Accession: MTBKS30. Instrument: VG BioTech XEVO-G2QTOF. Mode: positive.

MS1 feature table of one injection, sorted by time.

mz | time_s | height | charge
112.518 | 554 | 3.8e2 | -
279.231 | 554 | 1.8e2 | -
182.961 | 555 | 1.6e2 | -
169.086 | 555 | 1.5e2 | -
169.977 | 555 | 1.7e2 | -
109.519 | 555 | 1.3e2 | -
158.960 | 555 | 2.8e2 | -
112.521 | 555 | 2.3e2 | -
297.247 | 555 | 1.8e2 | -
223.986 | 555 | 1.8e2 | -
479.303 | 555 | 1.3e2 | -
241.220 | 555 | 1.2e2 | -
113.017 | 556 | 2.6e2 | -
281.239 | 556 | 1.3e2 | -
140.994 | 556 | 2.2e2 | -
224.167 | 556 | 1.4e2 | -
141.985 | 556 | 2.4e2 | -
147.930 | 556 | 1.5e2 | -
147.934 | 557 | 1.5e2 | -
101.071 | 557 | 1.5e2 | -
128.103 | 557 | 1.2e2 | -
163.037 | 557 | 2.6e2 | -
213.182 | 557 | 1.3e2 | -
169.977 | 557 | 1.1e2 | -
158.963 | 558 | 2.2e2 | -
151.033 | 558 | 1.2e2 | -
281.249 | 559 | 2.1e2 | -
284.912 | 559 | 1.4e2 | -
279.238 | 559 | 1.3e2 | -
267.166 | 559 | 1.3e2 | -
223.990 | 559 | 1.2e2 | -
255.233 | 560 | 2.0e2 | -
131.533 | 560 | 2.0e2 | -
128.106 | 560 | 1.4e2 | -
148.060 | 562 | 2.4e2 | -
153.129 | 562 | 1.8e2 | -
94.045 | 562 | 1.6e2 | -
109.521 | 562 | 1.4e2 | -
99.511 | 562 | 1.2e2 | -
156.989 | 562 | 1.8e2 | -
241.214 | 562 | 1.2e2 | -
142.993 | 562 | 1.1e2 | -
149.930 | 563 | 1.3e2 | -
267.177 | 563 | 2.0e2 | -
186.989 | 563 | 1.3e2 | -
140.996 | 563 | 1.7e2 | -
158.962 | 564 | 2.9e2 | -
141.987 | 564 | 1.4e2 | -
165.980 | 564 | 1.2e2 | -
140.991 | 564 | 1.2e2 | -
91.498 | 564 | 1.6e2 | -
141.981 | 564 | 1.9e2 | -
188.958 | 564 | 1.6e2 | -
190.955 | 564 | 1.3e2 | -
102.033 | 564 | 1.3e2 | -
186.983 | 565 | 2.6e2 | -
142.123 | 565 | 3.9e2 | -
223.990 | 565 | 1.9e2 | -
101.072 | 565 | 1.2e2 | -
160.981 | 565 | 1.1e2 | -
109.520 | 565 | 1.3e2 | -
114.018 | 565 | 1.1e2 | -
284.909 | 566 | 1.2e2 | -
141.982 | 566 | 1.9e2 | -
128.105 | 566 | 1.2e2 | -
130.049 | 566 | 2.3e2 | -
141.987 | 566 | 1.5e2 | -
130.052 | 567 | 1.8e2 | -
171.147 | 567 | 1.6e2 | -
255.229 | 567 | 1.9e2 | -
167.997 | 567 | 1.7e2 | -
199.170 | 567 | 1.3e2 | -
182.956 | 567 | 1.2e2 | -
143.956 | 567 | 1.3e2 | -
112.519 | 568 | 3.2e2 | -
160.097 | 568 | 1.2e2 | -
158.960 | 568 | 2.1e2 | -
335.197 | 568 | 1.2e2 | -
131.532 | 568 | 2.3e2 | -
163.036 | 569 | 3.2e2 | -
91.503 | 569 | 3.0e2 | -
186.977 | 569 | 1.9e2 | -
148.064 | 569 | 1.5e2 | -
213.187 | 569 | 1.4e2 | -
113.017 | 569 | 3.2e2 | -
281.252 | 570 | 1.6e2 | -
149.927 | 570 | 1.3e2 | -
186.982 | 570 | 2.8e2 | -
223.989 | 571 | 2.3e2 | -
91.506 | 571 | 2.0e2 | -
188.956 | 571 | 1.9e2 | -
140.999 | 571 | 1.6e2 | -
241.219 | 571 | 1.7e2 | -
190.956 | 571 | 1.2e2 | -
110.020 | 572 | 3.3e2 | -
253.216 | 572 | 1.6e2 | -
297.243 | 572 | 1.5e2 | -
112.519 | 573 | 3.3e2 | -
94.045 | 573 | 1.7e2 | -
160.095 | 573 | 1.6e2 | -
156.990 | 573 | 1.7e2 | -
451.143 | 573 | 1.2e2 | -
149.931 | 573 | 2.1e2 | -
165.985 | 573 | 1.2e2 | -
165.981 | 573 | 1.3e2 | -
147.929 | 573 | 2.0e2 | -
171.150 | 574 | 1.8e2 | -
255.237 | 574 | 1.7e2 | -
355.100 | 574 | 1.7e2 | -
110.017 | 574 | 1.5e2 | -
186.987 | 574 | 2.0e2 | -
224.168 | 574 | 1.2e2 | -
284.917 | 575 | 1.5e2 | -
279.240 | 575 | 1.3e2 | -
279.232 | 575 | 2.3e2 | -
139.985 | 576 | 3.5e2 | -
223.989 | 576 | 3.0e2 | -
156.990 | 576 | 1.6e2 | -
354.410 | 576 | 3.3e2 | 1
148.060 | 576 | 2.0e2 | -
94.045 | 576 | 1.5e2 | -
190.950 | 576 | 1.2e2 | -
140.998 | 576 | 1.4e2 | -
496.345 | 576 | 1.2e2 | -
188.959 | 577 | 1.7e2 | -
195.996 | 577 | 1.4e2 | -
186.983 | 578 | 2.2e2 | -
160.985 | 578 | 1.4e2 | -
158.959 | 578 | 1.3e2 | -
354.415 | 578 | 3.2e2 | -
190.956 | 578 | 1.7e2 | -
91.505 | 578 | 2.3e2 | -
147.930 | 578 | 1.7e2 | -
111.517 | 579 | 2.1e2 | -
101.070 | 579 | 1.8e2 | -
283.263 | 579 | 1.3e2 | -
142.118 | 579 | 2.2e2 | -
449.106 | 579 | 1.2e2 | -
255.233 | 579 | 3.4e2 | -
156.988 | 579 | 1.8e2 | -
223.980 | 579 | 1.3e2 | -
163.037 | 580 | 2.5e2 | -
188.954 | 580 | 1.8e2 | -
224.164 | 580 | 1.2e2 | -
223.991 | 580 | 1.7e2 | -
176.095 | 580 | 1.5e2 | -
141.986 | 580 | 1.9e2 | -
188.957 | 581 | 1.5e2 | -
143.959 | 581 | 1.3e2 | -
131.533 | 581 | 2.1e2 | -
186.980 | 581 | 3.5e2 | -
132.531 | 581 | 1.6e2 | -
284.911 | 581 | 1.6e2 | -
223.987 | 583 | 1.4e2 | -
112.519 | 583 | 2.7e2 | -
449.111 | 583 | 1.3e2 | -
284.915 | 583 | 1.2e2 | -
102.034 | 583 | 1.2e2 | -
186.976 | 584 | 1.7e2 | -
147.934 | 584 | 2.0e2 | -
142.986 | 584 | 1.5e2 | -
140.994 | 584 | 2.9e2 | -
94.045 | 584 | 1.7e2 | -
153.126 | 584 | 1.7e2 | -
114.015 | 585 | 2.1e2 | -
158.963 | 585 | 1.8e2 | -
188.953 | 585 | 1.3e2 | -
91.506 | 585 | 2.1e2 | -
110.022 | 585 | 2.0e2 | -
90.499 | 585 | 1.4e2 | -
109.522 | 585 | 1.3e2 | -
185.988 | 585 | 1.2e2 | -
223.988 | 585 | 2.3e2 | -
255.236 | 585 | 2.3e2 | -
335.198 | 586 | 2.1e2 | -
224.164 | 586 | 1.6e2 | -
381.078 | 586 | 1.2e2 | -
141.984 | 586 | 2.3e2 | -
110.019 | 586 | 2.0e2 | -
354.410 | 586 | 1.4e2 | -
140.997 | 587 | 1.6e2 | -
284.910 | 587 | 1.4e2 | -
279.234 | 587 | 2.5e2 | -
286.910 | 587 | 1.5e2 | -
148.060 | 587 | 2.7e2 | -
281.246 | 587 | 1.8e2 | -
297.245 | 587 | 1.6e2 | -
147.927 | 587 | 1.3e2 | -
190.957 | 587 | 2.0e2 | -
255.230 | 588 | 3.2e2 | -
454.295 | 588 | 3.1e2 | -
130.050 | 588 | 2.8e2 | -
99.512 | 588 | 1.6e2 | -
114.015 | 588 | 1.2e2 | -
156.993 | 588 | 1.4e2 | -
182.960 | 588 | 2.0e2 | -
92.501 | 588 | 1.2e2 | -
454.286 | 589 | 1.9e2 | -
449.100 | 589 | 1.6e2 | -
156.989 | 589 | 1.8e2 | -
